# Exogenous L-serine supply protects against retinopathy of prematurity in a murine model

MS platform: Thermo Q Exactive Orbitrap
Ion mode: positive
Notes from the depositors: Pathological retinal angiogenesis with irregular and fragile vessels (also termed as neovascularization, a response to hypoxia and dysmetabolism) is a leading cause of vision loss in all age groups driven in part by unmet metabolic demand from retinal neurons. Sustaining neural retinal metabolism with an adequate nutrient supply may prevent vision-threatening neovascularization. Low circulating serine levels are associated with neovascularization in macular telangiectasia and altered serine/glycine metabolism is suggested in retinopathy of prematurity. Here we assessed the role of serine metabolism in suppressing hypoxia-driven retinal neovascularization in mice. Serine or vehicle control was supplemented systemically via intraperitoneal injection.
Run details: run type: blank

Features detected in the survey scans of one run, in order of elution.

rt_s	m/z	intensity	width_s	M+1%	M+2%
119	142.0609	3.6e4	7	-	-
119	131.0814	3.5e4	5	-	-
119	141.0656	3.4e4	5	-	-
119	164.0927	3.4e4	5	-	-
119	142.0973	3.3e4	12	-	-
119	139.0863	3.2e4	5	-	-
119	129.0658	3.2e4	5	-	-
119	144.0765	3.1e4	9	-	-
119	148.0865	3.1e4	5	-	-
119	127.0501	3.1e4	5	-	-
119	195.0870	3.0e4	5	-	-
119	150.0659	3.0e4	5	-	-
119	139.0613	2.9e4	7	-	-
119	175.0974	2.9e4	5	-	-
119	111.0667	2.8e4	5	-	-
119	164.0815	2.8e4	5	-	-
119	168.0763	2.7e4	17	-	-
119	127.0613	2.4e4	11	-	-
119	184.1076	2.3e4	5	-	-
119	187.0034	2.2e4	5	-	-
119	107.0606	2.2e4	5	-	-
119	158.0920	2.1e4	5	-	-
119	143.0814	2.0e4	11	-	-
119	121.0761	1.8e4	9	-	-
119	161.0818	1.8e4	5	-	-
119	225.0974	1.6e4	11	-	-
119	139.0500	1.6e4	17	-	-
119	93.0451	1.4e4	11	-	-
119	202.1081	1.4e4	8	-	-
119	189.0015	1.4e4	12	-	-
119	133.0612	1.2e4	28	-	-
119	100.0872	1.2e4	12	-	-
119	87.0921	8.6e3	38	-	-
119	121.0315	6.6e3	9	-	-
120	231.0465	8.4e3	71	-	-
120	252.9964	6.2e3	34	-	-
121	680.4788	7.6e3	55	-	-
121	191.0728	7.3e3	38	-	-
121	98.0967	6.3e3	65	-	-
121	152.0703	6.1e3	8	-	-
123	145.0131	3.9e4	22	-	-
123	147.0123	1.8e4	130	-	-
123	282.0470	7.5e3	82	-	-
123	105.0742	6.1e3	24	-	-
123	345.0968	5.5e3	37	-	-
124	124.1120	7.7e3	48	-	-
124	433.3302	6.8e3	44	-	-
127	144.9507	4.0e4	26	-	-
127	313.2728	1.4e4	153	-	-
127	170.0642	9.8e3	155	-	-
127	224.0441	8.2e3	93	-	-
127	159.1569	5.7e3	20	-	-
128	214.2522	5.9e3	37	-	-
129	200.1275	8.1e3	109	-	-
131	76.0399	6.6e3	12	-	-
131	225.1955	6.1e3	40	-	-
131	181.1217	5.5e3	18	-	-
133	132.9645	2.2e4	148	-	-
133	221.8967	1.5e4	124	-	-
133	265.0026	1.2e4	158	-	-
133	104.0371	9.6e3	148	-	-
133	225.1261	5.9e3	37	-	-
135	167.0178	1.4e4	156	-	-
135	209.1530	5.6e3	12	-	-
136	230.0492	1.0e4	155	-	-
136	447.3952	1.0e4	161	-	-
136	74.1087	9.8e3	14	-	-
136	73.0654	7.2e3	81	-	-
136	139.0751	6.9e3	17	-	-
136	182.1171	6.7e3	26	-	-
136	395.9186	5.6e3	12	-	-
137	210.8982	1.0e4	138	-	-
137	297.0214	9.2e3	154	-	-
137	420.9514	7.6e3	77	-	-
137	352.9081	6.5e3	46	-	-
137	638.5711	6.3e3	24	-	-
137	191.0921	6.1e3	16	-	-
137	293.0673	6.1e3	17	-	-
137	399.3458	6.1e3	40	-	-
138	174.9720	1.7e4	151	-	-
138	515.4118	9.7e3	54	-	-
138	200.0731	6.9e3	77	-	-
138	179.1061	6.7e3	14	-	-
138	242.2834	6.2e3	39	-	-
138	118.0319	6.2e3	22	-	-
138	343.9174	5.8e3	12	-	-
138	586.5395	5.5e3	12	-	-
140	474.8925	9.7e3	75	-	-
140	109.0650	6.3e3	20	-	-
140	225.0415	6.3e3	18	-	-
140	84.6844	6.3e3	18	-	-
141	150.0771	6.9e3	36	-	-
141	142.0497	6.3e3	33	-	-
142	311.2570	5.9e3	18	-	-
142	369.3505	5.8e3	17	-	-
144	123.9643	4.6e4	152	-	-
144	157.1695	1.5e4	162	-	-
144	199.9846	7.8e3	90	-	-
144	342.9741	7.3e3	70	-	-
144	234.9112	7.3e3	92	-	-
